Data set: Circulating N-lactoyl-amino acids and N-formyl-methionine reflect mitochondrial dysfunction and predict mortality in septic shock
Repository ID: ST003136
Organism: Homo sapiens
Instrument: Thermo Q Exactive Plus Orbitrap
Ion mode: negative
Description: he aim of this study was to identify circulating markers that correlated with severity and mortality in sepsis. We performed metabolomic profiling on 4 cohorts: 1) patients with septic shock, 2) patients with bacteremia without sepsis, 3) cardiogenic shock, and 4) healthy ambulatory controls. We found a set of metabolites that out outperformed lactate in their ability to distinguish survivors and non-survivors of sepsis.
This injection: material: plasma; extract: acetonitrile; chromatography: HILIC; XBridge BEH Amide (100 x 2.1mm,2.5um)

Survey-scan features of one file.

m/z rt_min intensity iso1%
435.061 2.17 4.5e5 -
198.799 2.17 4.5e5 -
385.063 2.17 4.5e5 19
179.844 2.17 4.0e5 -
301.683 2.17 3.4e5 -
270.928 2.17 3.2e5 -
435.125 2.17 2.9e5 -
375.605 2.17 2.4e5 -
576.249 2.17 2.2e5 38
419.047 2.17 2.1e5 -
284.733 2.17 2.0e5 -
108.274 2.17 2.0e5 -
296.687 2.17 1.9e5 -
435.385 2.17 1.7e5 -
378.728 2.17 1.6e5 -
436.057 2.17 1.2e5 -
85.030 2.17 1.2e5 -
354.194 2.17 1.2e5 -
289.617 2.17 1.0e5 -
179.930 2.17 9.6e4 -
168.086 2.17 9.4e4 -
226.761 2.17 7.7e4 -
214.018 2.17 7.5e4 -
181.928 2.17 6.3e4 -
108.523 2.17 4.9e4 -
230.977 2.19 1.1e6 8
117.019 2.19 6.7e5 -
151.040 2.19 3.6e5 -
574.252 2.19 2.4e5 -
286.731 2.19 2.0e5 -
243.765 2.19 1.6e5 -
101.072 2.19 1.3e5 -
141.067 2.19 1.1e5 -
376.730 2.19 1.1e5 -
257.078 2.19 1.0e5 -
159.029 2.19 9.8e4 -
159.077 2.19 9.7e4 -
298.685 2.19 8.9e4 -
281.776 2.19 6.4e4 -
112.015 2.21 1.1e6 -
